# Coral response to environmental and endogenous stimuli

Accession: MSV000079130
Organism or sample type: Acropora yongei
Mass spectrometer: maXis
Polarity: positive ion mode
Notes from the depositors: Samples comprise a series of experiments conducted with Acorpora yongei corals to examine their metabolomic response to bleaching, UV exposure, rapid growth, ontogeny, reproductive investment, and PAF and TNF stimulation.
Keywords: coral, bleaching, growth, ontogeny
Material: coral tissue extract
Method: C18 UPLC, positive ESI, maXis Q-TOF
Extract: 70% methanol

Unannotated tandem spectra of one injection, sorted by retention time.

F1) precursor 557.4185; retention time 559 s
**TALL** 104.106 147.042 158.962 200.954 206.088 216.926 218.944 226.955 261.243 271.287 285.003 285.185 298.907 302.181 321.184 378.912 423.239 423.272 432.915 518.232 526.319 555.405

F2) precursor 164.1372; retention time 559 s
**TALL** 134.097 135.104
**MEDIUM** 106.064 116.060 117.070 118.069 120.082 121.088 132.067 135.872 136.111 146.098 148.115 149.118 164.141
**SHORT** 135.138 135.175 147.103 150.877

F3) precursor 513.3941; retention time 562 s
**TALL** 142.075 158.961 184.084 200.948 216.917 226.946 255.084 295.144 381.281 385.174 438.381 456.345 467.238 510.365 510.563 510.841 511.284 511.822
**MEDIUM** 176.937 329.153 439.319 439.490

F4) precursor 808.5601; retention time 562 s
**TALL** 184.071 336.929 737.544 747.485 806.558
**MEDIUM** 129.998 197.975 226.950 288.968 392.394 398.902 401.942 410.214 418.343 430.910 574.858 627.541 745.485 748.497 773.983 804.551 805.550

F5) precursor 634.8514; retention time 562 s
**TALL** 226.949
**MEDIUM** 158.963 184.070 228.961 250.171 253.145 294.942 455.376 487.376 576.343 631.441
**SHORT** 150.129 200.958 226.991 245.219 301.157 334.035 362.923 376.239 430.322 459.134 549.366

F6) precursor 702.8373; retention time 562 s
**TALL** 226.950
**MEDIUM** 121.100 147.124 294.938 362.857 362.927 393.297 430.913 494.405 521.448 614.222
**SHORT** 131.083 134.999 227.958 248.876 262.150 279.127 289.154 363.931 364.933 450.261 505.355

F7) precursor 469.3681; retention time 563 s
**TALL** 121.102 128.950 129.987 132.986 155.014 161.097 179.104 197.975 200.955 226.952 312.694 374.920 389.211 466.524 467.528
**MEDIUM** 413.274 463.846 466.903 467.354

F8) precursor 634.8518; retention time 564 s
**TALL** 226.950
**MEDIUM** 158.963 226.883 362.925
**SHORT** 162.941 184.073 188.001 200.951 219.135 227.955 294.918 295.945 307.235 312.951 363.923 365.238 391.315 397.222 447.272 535.383 561.278 561.505

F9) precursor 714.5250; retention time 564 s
**TALL** 262.251 516.477
**MEDIUM** 158.961 208.009 226.949 233.226 245.226 263.252 272.259 280.265 338.301 446.315 504.476 505.483 517.486 518.483 519.494 534.486 535.492 536.491 696.545 712.408

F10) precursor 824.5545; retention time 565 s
**TALL** 184.073 226.950
**MEDIUM** 129.989 158.965 186.082 247.096 306.123 352.904 374.172 438.495 483.946 612.386 639.449 639.496 653.438 675.404 689.505 729.471 734.464 755.436 763.498 821.511

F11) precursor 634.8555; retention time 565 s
**TALL** 226.950
**MEDIUM** 158.961 294.938
**SHORT** 164.915 184.074 200.948 249.145 263.159 276.089 334.242 349.795 362.849 362.924 363.930 367.199 430.915 450.290 464.390 489.043 500.944 539.447 618.421

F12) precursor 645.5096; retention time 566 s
**TALL** 502.498 520.506 521.510
**MEDIUM** 264.267 265.271 281.270 503.500 518.489 627.545
**SHORT** 109.028 135.116 263.251 280.259 310.934 476.343 500.482 502.362 504.507 522.511 523.532 547.421 627.511

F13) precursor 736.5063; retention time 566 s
**TALL** 184.072 226.949 336.922 362.930
**MEDIUM** 138.136 219.056 227.957 251.195 314.139 341.312 391.208 393.287 404.234 440.158 462.873 490.369 543.263 551.486 688.370 705.444 732.539 733.532

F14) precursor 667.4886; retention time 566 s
**TALL** 148.013 542.488 560.504
**MEDIUM** 130.002 149.015 158.963 163.108 200.949 226.946 257.933 295.958 311.288 316.194 336.929 362.934 384.135 401.183 502.478 543.506 543.736 558.575 561.503

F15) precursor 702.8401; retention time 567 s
**TALL** 226.953
**MEDIUM** 200.948 227.948 362.335 362.926 427.071 430.914 431.231 447.234 481.350 500.464 505.346 523.467 621.360 695.872 699.494 700.632
**SHORT** 294.937 307.068 410.290 430.907 608.882

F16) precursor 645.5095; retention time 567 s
**TALL** 264.268 520.507
**MEDIUM** 280.261 502.497 503.495 521.518 522.519 627.522
**SHORT** 95.087 111.101 133.965 138.036 158.967 200.949 226.948 236.127 239.962 248.246 294.222 462.399 500.486 518.494

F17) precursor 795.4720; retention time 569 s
**TALL** 184.072
**MEDIUM** 185.078 216.176 226.952 362.928 437.372 469.921 480.276 735.527 774.547 793.566
**SHORT** 138.089 158.964 257.233 291.228 388.853 420.846 521.507 528.378 581.845 648.467 733.515

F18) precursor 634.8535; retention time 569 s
**TALL** 226.950
**MEDIUM** 126.100 151.134 158.964 164.129 294.937 308.010 351.203 576.312 632.408 632.894
**SHORT** 109.067 212.914 227.955 294.870 337.982 345.905 363.928 485.339 501.412 567.357 576.347

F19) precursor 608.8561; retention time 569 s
**TALL** 200.952
**MEDIUM** 112.074 142.935 184.073 206.121 213.155 219.206 226.950 238.866 257.930 265.960 270.974 311.934 335.250 336.925 337.937 341.150 349.170 378.911 394.268 519.414 606.360

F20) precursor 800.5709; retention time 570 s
**TALL** 184.072
**SHORT** 126.004 132.103 133.109 178.106 184.105 185.075 226.953 273.885 329.319 351.211 368.875 430.904 623.496 624.508 663.462 730.500 739.491 740.491 782.569 796.471 797.615

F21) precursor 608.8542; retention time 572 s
**TALL** 200.951
**MEDIUM** 131.083 158.965 171.101 184.070 191.978 197.975 202.956 226.951 231.172 270.986 321.861 336.921 337.338 341.202 343.330 362.928 367.336 404.918 542.410 575.893 606.884

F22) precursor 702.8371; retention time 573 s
**TALL** 226.951
**MEDIUM** 294.983 362.928
**SHORT** 90.976 125.132 158.963 176.070 184.067 200.949 205.077 228.944 294.933 310.313 343.153 351.170 353.228 363.928 449.176 502.875 519.496 520.436 637.381

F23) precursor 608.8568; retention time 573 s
**TALL** 200.953
**MEDIUM** 175.033 184.084 197.975 201.954 226.950 331.247 336.928 541.923
**SHORT** 135.054 151.139 162.903 202.954 205.083 269.947 362.262 413.246 423.357 471.411 473.349 543.388 576.376

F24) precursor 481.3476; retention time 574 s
**TALL** 104.108 116.049 157.103 270.995 315.166 341.235 344.164 423.308 439.348 441.308 478.089 479.435 479.535
**MEDIUM** 226.943 230.857 327.905 350.965 413.267 478.446

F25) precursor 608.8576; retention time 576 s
**TALL** 200.951
**MEDIUM** 133.061 149.091 151.132 153.031 158.964 175.157 200.987 227.961 240.098 265.957 268.945 277.229 305.136 335.226 336.924 337.939 353.180 371.172 457.367 497.322 576.363

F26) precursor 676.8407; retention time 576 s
**TALL** 200.951
**MEDIUM** 158.967 163.068 184.072 202.951 226.948 242.922 252.873 257.228 270.101 270.975 294.943 336.927 405.921 409.292 436.334 472.908 499.588 545.432 616.459 673.389 673.490

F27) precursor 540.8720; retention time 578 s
**TALL** 200.950 336.930
**MEDIUM** 158.967 174.941 197.091 213.147 226.950 265.964 268.947 272.941 313.272 337.935 353.232 404.925 430.896 447.887 471.192 499.368 500.402 538.395 538.603 539.372

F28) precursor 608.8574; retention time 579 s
**TALL** 200.950
**MEDIUM** 119.050 158.965 184.069 201.954 219.135 226.952 252.974 336.927 368.871 403.226 496.026 519.360 606.395 606.438
**SHORT** 175.959 212.090 265.956 340.882 353.153 359.287 536.475

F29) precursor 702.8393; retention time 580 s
**TALL** 226.950 362.923
**MEDIUM** 158.965 184.070 227.952 229.960 362.826 413.210 429.843 489.223 495.452 498.917 517.426 518.429 566.898 641.401 657.830 684.401 700.477
**SHORT** 251.179 294.947 681.806

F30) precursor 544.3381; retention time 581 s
**TALL** 200.953 201.957 202.956 209.155 216.925 226.958 227.199 243.943 244.948 255.929 267.096 307.242 341.180 388.848 437.868 479.016 479.269 493.321 536.009 536.737 541.405 542.354
